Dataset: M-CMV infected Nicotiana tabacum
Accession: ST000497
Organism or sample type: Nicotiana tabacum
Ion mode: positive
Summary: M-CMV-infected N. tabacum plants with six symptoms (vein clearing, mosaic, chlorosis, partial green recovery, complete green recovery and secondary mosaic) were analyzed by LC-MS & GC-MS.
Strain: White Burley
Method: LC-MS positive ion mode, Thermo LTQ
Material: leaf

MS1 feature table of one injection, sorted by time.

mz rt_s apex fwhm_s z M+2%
822.5 286 2.3e4 7 - -
215.3 286 2.0e4 3 - -
447.5 286 1.9e4 2 - -
849.6 286 1.7e4 3 - -
886.7 286 1.1e4 3 - -
480.4 286 1.7e4 7 - -
442.3 286 1.5e4 3 - -
666.6 286 1.2e4 4 - -
296.4 287 2.4e4 2 - -
340.5 287 4.9e4 2 - -
263.3 287 1.4e4 10 - -
567.5 287 1.4e4 12 - -
384.4 288 4.8e4 2 - -
300.3 288 2.7e4 2 - -
406.5 288 6.0e4 2 1 -
422.3 288 4.8e4 2 1 -
272.3 288 4.2e4 2 - -
427.4 288 3.2e4 3 - -
428.5 288 2.1e4 2 - -
921.7 288 2.0e4 2 - -
587.9 288 2.0e4 2 - -
361.4 288 3.2e4 4 - -
326.4 288 2.4e4 2 - -
851.5 288 1.8e4 3 1 -
873.6 288 1.7e4 2 1 -
882.1 288 1.5e4 5 - -
728.6 288 1.2e4 2 - -
685.7 288 1.2e4 7 - -
426.5 289 1.1e4 3 - -
716.4 289 1.1e4 3 - -
701.3 289 5.3e4 2 1 20
373.4 289 4.2e4 3 - -
603.5 289 1.9e4 3 - -
441.2 289 1.6e4 3 - -
968.9 289 1.5e4 2 - -
558.2 289 1.5e4 3 - -
527.7 289 1.5e4 3 - -
710.4 289 1.4e4 2 - -
891.2 289 1.3e4 5 - -
689.7 289 1.3e4 5 - -
715.4 289 1.3e4 3 - -
675.5 289 1.3e4 3 - -
227.3 290 6.5e4 2 - -
673.5 290 5.7e4 3 - -
674.1 290 3.6e4 4 - -
294.3 290 3.5e4 2 - -
382.2 290 2.0e4 4 - -
723.5 290 1.5e4 3 - -
880.3 290 1.4e4 10 1 -
325.3 290 1.2e4 11 - -
310.3 290 5.4e4 2 - -
315.4 290 3.7e4 2 - -
505.5 290 2.1e4 3 - -
713.3 290 1.4e4 3 - -
916.6 290 1.2e4 3 - -
561.3 290 1.1e4 6 - -
610.3 290 1.1e4 3 - -
334.4 291 3.1e4 3 - -
594.4 291 2.8e4 2 1 -
504.6 291 2.2e4 5 - -
566.2 291 1.6e4 3 - -
904.1 291 1.3e4 6 - -
673.2 291 1.1e4 5 - -
469.4 291 1.1e4 8 - -
879.2 291 1.1e4 5 - -
560.4 291 1.1e4 4 - -
268.3 291 6.2e4 2 - -
240.2 291 5.2e4 3 1 -
509.3 291 3.8e4 3 - -
908.5 291 2.3e4 3 - -
436.4 291 1.4e4 4 - -
378.4 291 1.3e4 10 - -
506.5 291 1.3e4 10 - -
514.4 291 1.2e4 6 - -
500.5 291 1.2e4 5 - -
572.5 291 1.2e4 7 - -
429.3 291 4.4e4 2 1 -
464.3 291 3.3e4 2 1 -
445.4 291 1.7e4 7 - -
695.4 291 1.4e4 4 - -
579.1 292 1.3e4 6 - -
511.5 292 1.2e4 4 - -
235.2 292 2.4e4 4 - -
593.6 292 2.2e4 2 - -
363.4 292 2.0e4 3 - -
608.3 292 1.1e4 3 - -
455.4 293 6.4e4 3 1 -
250.3 293 4.0e4 3 - -
329.3 293 3.1e4 2 - -
885.6 293 2.9e4 3 1 -
255.3 293 2.8e4 2 - -
173.1 293 1.9e4 10 - -
454.4 293 1.6e4 3 - -
909.2 293 1.3e4 3 - -
477.5 293 1.3e4 5 - -
483.4 293 1.3e4 4 - -
882.5 293 1.2e4 3 - -
460.5 293 1.1e4 8 - -
522.2 293 1.1e4 2 - -
344.2 293 3.3e4 3 - -
862.3 293 2.6e4 1 - -
317.4 293 2.5e4 2 - -
540.6 293 1.7e4 3 - -
582.6 293 1.6e4 3 - -
449.7 293 1.5e4 3 - -
573.5 293 1.4e4 3 - -
538.4 293 1.4e4 11 - -
541.5 293 1.4e4 5 - -
526.5 293 1.4e4 7 - -
521.4 293 1.3e4 16 - -
433.4 293 1.2e4 16 - -
629.6 293 1.2e4 12 - -
697.6 293 1.2e4 3 - -
331.3 294 6.5e4 2 - -
731.6 294 2.4e4 3 - -
806.6 294 1.9e4 3 - -
586.5 294 1.8e4 6 - -
471.4 294 1.5e4 9 - -
488.4 294 1.4e4 6 - -
574.5 294 1.2e4 6 - -
575.6 294 1.2e4 4 - -
616.5 294 1.2e4 7 - -
573.9 294 1.2e4 5 - -
332.3 294 4.1e4 2 - -
384.2 295 3.7e4 2 - -
326.4 295 2.8e4 3 - -
926.7 295 2.3e4 8 - -
377.4 295 2.1e4 5 - -
961.5 295 1.9e4 3 - -
913.8 295 1.6e4 3 - -
585.5 295 1.4e4 4 - -
438.4 295 1.3e4 6 - -
723.7 295 1.3e4 5 - -
726.6 295 1.3e4 8 - -
739.6 295 1.3e4 4 - -
494.5 295 1.2e4 8 - -
537.3 295 1.2e4 18 - -
479.4 295 1.1e4 7 - -
322.3 295 3.2e4 2 - -
542.3 295 1.9e4 3 - -
769.8 295 1.2e4 3 - -
258.3 295 1.1e4 2 - -
179.3 295 1.1e4 14 - -
879.8 296 2.4e4 3 - -
887.7 296 1.9e4 3 - -
548.5 296 1.3e4 4 - -
223.2 296 2.8e4 3 - -
866.0 296 2.7e4 3 - -
634.6 296 1.1e4 6 - -
197.1 296 3.4e4 6 - -
392.4 296 3.0e4 3 - -
619.6 296 1.5e4 15 - -
578.6 296 1.2e4 9 - -
597.5 296 1.1e4 9 - -
388.1 297 5.7e4 2 - -
418.3 297 2.5e4 3 - -
452.3 297 1.6e4 9 - -
417.3 297 1.5e4 10 - -
731.4 297 1.4e4 5 - -
579.5 297 1.2e4 9 - -
295.3 297 5.3e4 2 - -
375.4 297 4.9e4 2 1 -
678.0 297 3.7e4 2 - -
450.3 297 3.2e4 3 - -
602.4 297 2.3e4 4 - -
660.5 297 1.9e4 4 - -
415.4 297 1.7e4 6 - -
577.5 297 1.6e4 5 - -
416.3 297 1.6e4 6 - -
750.5 297 1.5e4 4 - -
717.7 297 1.5e4 5 - -
662.4 297 1.4e4 3 - -
576.6 297 1.4e4 7 - -
829.7 297 1.3e4 9 - -
720.1 297 1.2e4 4 - -
476.4 297 1.1e4 12 - -
513.4 297 1.1e4 10 - -
686.4 298 3.4e4 1 - -
372.3 298 3.4e4 3 - -
554.4 298 2.6e4 2 - -
247.3 298 2.2e4 2 - -
702.9 298 2.0e4 2 - -
555.5 298 2.0e4 3 - -
647.6 298 1.7e4 6 - -
733.8 298 1.7e4 10 - -
703.5 298 1.6e4 2 - -
742.6 298 1.4e4 3 - -
475.4 298 1.4e4 2 - -
453.4 298 1.2e4 5 - -
789.8 298 1.1e4 5 - -
599.6 298 6.0e4 4 1 21
734.4 298 5.7e4 2 1 -
739.5 298 5.2e4 2 1 -
299.4 298 5.0e4 2 - -
617.6 298 3.3e4 5 - -
387.4 298 2.7e4 4 - -
589.4 298 2.6e4 3 1 -
297.3 298 2.5e4 2 - -
547.4 298 2.3e4 3 - -
543.4 298 2.2e4 2 - -
